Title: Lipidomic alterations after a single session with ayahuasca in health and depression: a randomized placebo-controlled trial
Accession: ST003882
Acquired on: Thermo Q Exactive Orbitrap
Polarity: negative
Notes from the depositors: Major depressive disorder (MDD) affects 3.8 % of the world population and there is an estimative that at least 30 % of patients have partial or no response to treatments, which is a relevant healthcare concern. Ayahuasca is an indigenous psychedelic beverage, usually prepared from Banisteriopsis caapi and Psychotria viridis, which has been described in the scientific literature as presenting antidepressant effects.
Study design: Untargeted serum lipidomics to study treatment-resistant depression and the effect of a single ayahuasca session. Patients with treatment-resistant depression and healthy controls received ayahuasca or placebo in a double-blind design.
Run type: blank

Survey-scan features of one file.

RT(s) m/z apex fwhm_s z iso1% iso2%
623 156.9986 2.7e5 22 - - -
623 397.9313 1.9e5 5 - - -
624 238.9897 4.3e5 46 - - -
624 684.5980 2.9e5 53 - - -
624 269.0134 2.8e5 16 - - -
624 297.2801 2.6e5 9 - - -
624 373.0108 2.5e5 10 - - -
624 973.7844 2.3e5 3 - - -
624 209.9344 2.1e5 5 - - -
624 204.0001 1.7e5 11 - - -
625 294.8885 3.3e5 17 - - -
625 471.2815 2.7e5 18 - - -
625 276.9589 2.7e5 4 - - -
625 770.3162 2.6e5 14 - - -
625 224.0235 2.4e5 9 - - -
625 828.2825 2.4e5 11 - - -
625 562.2892 2.3e5 15 - - -
625 421.2997 2.2e5 10 - - -
625 512.8560 2.1e5 11 - - -
625 478.9859 1.8e5 20 - - -
626 394.9803 4.4e5 43 - - -
626 203.9909 3.8e5 24 - - -
626 592.9219 3.3e5 21 - - -
626 744.2964 3.2e5 23 - - -
626 328.8851 2.4e5 9 - - -
626 228.0455 2.3e5 11 - - -
626 174.9925 2.0e5 4 - - -
626 465.5757 2.0e5 5 - - -
626 742.2993 4.4e5 17 - - -
626 256.9462 4.3e5 34 - - -
626 338.9137 2.6e5 18 - - -
626 329.1609 2.5e5 28 - - -
626 316.9246 2.2e5 6 - - -
627 412.9507 4.4e5 43 - - -
627 312.8994 4.1e5 29 - - -
627 428.9155 3.9e5 42 - - -
627 156.0014 3.8e5 41 - - -
627 765.3414 3.7e5 24 - - -
627 472.9173 3.6e5 46 - - -
627 644.3577 3.3e5 24 - - -
627 372.8865 2.6e5 18 - - -
627 332.8842 2.4e5 16 - - -
627 228.2049 2.3e5 11 - - -
627 561.4528 2.2e5 5 - - -
627 364.8895 2.1e5 28 - - -
627 617.2676 1.7e5 13 - - -
628 598.3515 4.4e5 15 - - -
628 572.8768 3.3e5 32 - - -
628 510.9187 3.0e5 23 - - -
628 804.2628 2.9e5 22 - - -
628 825.3082 2.6e5 15 - - -
628 216.0044 2.3e5 6 - - -
628 661.6144 2.2e5 4 - - -
628 314.9159 3.4e5 43 - - -
628 217.0119 3.3e5 75 - - -
628 252.9790 2.6e5 14 - - -
628 183.1028 2.1e5 4 - - -
629 621.2080 4.2e5 26 - - -
629 408.8702 3.8e5 41 - - -
629 537.2926 2.7e5 5 - - -
629 900.5952 2.5e5 10 - - -
629 418.9550 2.5e5 20 - - -
629 224.9932 2.4e5 8 - - -
630 603.2519 4.1e5 26 - - -
630 712.3062 2.6e5 6 - - -
630 217.0880 2.4e5 37 - - -
630 141.0534 2.3e5 11 - - -
630 124.8493 1.7e5 7 - - -
631 314.9808 3.6e5 27 - - -
631 313.9313 3.2e5 64 - - -
631 124.8474 1.8e5 7 - - -
631 547.2622 3.4e5 5 - - -
631 572.8228 2.9e5 8 - - -
631 663.6297 2.9e5 11 - - -
631 375.2940 2.9e5 19 - - -
631 496.8909 2.8e5 17 - - -
631 767.2867 2.7e5 31 - - -
631 216.9180 2.5e5 80 - - -
631 271.2282 2.2e5 10 - - -
632 750.3046 3.9e5 19 - - -
632 418.9679 3.8e5 42 - - -
632 291.0078 3.6e5 38 - - -
632 733.5664 3.3e5 16 - - -
632 158.1267 3.1e5 27 - - -
632 563.2768 2.8e5 16 - - -
632 435.8611 2.8e5 10 - - -
632 597.2182 2.6e5 17 - - -
632 651.2475 2.4e5 6 - - -
632 403.1970 2.3e5 5 - - -
632 195.9331 2.3e5 4 - - -
632 604.2541 2.3e5 14 - - -
632 691.3671 2.0e5 4 - - -
632 465.4312 2.0e5 9 - - -
633 635.3248 4.0e5 16 - - -
633 445.2578 3.6e5 41 - - -
633 676.2935 3.5e5 42 - - -
633 557.2996 3.0e5 7 - - -
633 925.6303 3.0e5 6 - - -
633 209.9343 2.7e5 10 - - -
633 726.2854 2.5e5 8 - - -
633 602.3106 2.4e5 13 - - -
633 471.2816 1.6e5 3 - - -
633 561.4529 3.6e5 8 - - -
633 689.5580 3.6e5 40 - - -
633 315.9276 3.4e5 33 - - -
633 526.3320 3.4e5 18 - - -
633 209.0045 3.3e5 29 - - -
633 550.8401 3.2e5 34 - - -
633 507.4783 3.1e5 7 - - -
633 495.3374 2.7e5 10 - - -
633 467.3335 2.6e5 6 - - -
633 287.9118 2.6e5 21 - - -
633 661.5264 2.5e5 14 - - -
633 717.3387 2.5e5 9 - - -
633 304.9644 2.0e5 6 - - -
634 202.0295 4.0e5 8 - - -
634 350.8504 3.0e5 22 - - -
634 328.9592 3.0e5 41 - - -
634 657.3165 2.7e5 9 - - -
634 440.9501 1.9e5 7 - - -
635 520.2424 4.4e5 34 - - -
635 255.9490 3.7e5 36 - - -
635 407.2827 3.1e5 6 - - -
635 423.3848 3.0e5 28 - - -
635 242.2209 3.0e5 19 - - -
635 556.8572 2.9e5 38 - - -
635 751.3062 2.9e5 12 - - -
635 301.0779 2.9e5 9 - - -
635 707.6564 2.7e5 5 - - -
635 259.1553 2.7e5 12 - - -
635 442.9801 2.5e5 11 - - -
635 500.9170 2.4e5 7 - - -
636 336.9522 3.6e5 44 - - -
636 621.4741 3.6e5 14 - - -
636 437.2766 3.5e5 9 - - -
636 216.9889 2.4e5 49 - - -
636 469.3113 2.3e5 31 - - -
636 328.8849 2.2e5 5 - - -
636 494.8995 4.2e5 44 - - -
636 674.3498 4.2e5 28 - - -
636 290.8836 3.0e5 34 - - -
636 334.9387 2.4e5 11 - - -
637 285.2076 2.8e5 9 - - -
637 447.3334 2.7e5 14 - - -
637 254.9068 2.7e5 4 - - -
638 743.3352 3.5e5 31 - - -
638 294.8887 3.3e5 11 - - -
638 437.0259 3.3e5 44 - - -
638 686.5695 2.9e5 14 - - -
638 359.2079 2.2e5 7 - - -
638 769.3674 3.7e5 26 1 45 -
638 545.4579 3.5e5 4 - - -
638 301.1660 3.4e5 24 - - -
638 216.0045 2.9e5 27 - - -
638 396.8768 2.8e5 29 - - -
638 512.8559 2.8e5 6 - - -
638 375.2940 2.8e5 6 - - -
638 314.8736 2.6e5 5 - - -
639 396.9831 4.1e5 45 - - -
639 416.9420 3.8e5 26 - - -
639 183.0331 2.8e5 41 - - -
639 487.2906 2.8e5 31 - - -
639 204.0001 2.0e5 10 - - -
639 709.3458 1.8e5 6 - - -
639 203.9829 1.7e5 5 - - -
640 478.9341 4.5e5 34 - - -
640 375.8946 3.6e5 35 - - -
640 228.2051 2.9e5 9 - - -
640 608.4538 2.7e5 4 - - -
640 476.9086 2.3e5 8 - - -
641 643.5555 3.6e5 25 - - -
641 713.3020 3.3e5 14 - - -
641 389.1819 2.6e5 4 - - -
641 438.9673 2.4e5 4 - - -
641 500.9164 2.4e5 6 - - -
641 364.8893 2.3e5 10 - - -
641 371.1711 2.3e5 11 - - -
641 316.9246 2.2e5 16 - - -
641 750.3331 2.1e5 9 - - -
641 276.9432 4.2e5 54 - - -
641 156.9442 3.8e5 41 - - -
641 483.0020 2.6e5 7 - - -
641 276.9592 2.4e5 4 - - -
642 448.9972 4.0e5 44 - - -
642 496.8907 3.0e5 24 - - -
642 703.6605 2.6e5 6 - - -
642 761.7026 1.9e5 4 - - -
643 373.0106 2.6e5 22 - - -
643 843.3109 2.2e5 9 - - -
643 300.0810 3.3e5 56 - - -
643 297.0082 2.9e5 45 - - -
643 202.9971 2.6e5 27 - - -
643 328.8849 2.5e5 4 - - -
643 354.9259 1.8e5 6 - - -
644 561.3268 2.4e5 12 - - -
644 407.2821 2.1e5 6 - - -
645 356.9752 4.5e5 49 - - -
645 705.6765 4.1e5 14 - - -
645 396.3931 3.9e5 6 - - -
645 567.3785 3.7e5 25 - - -
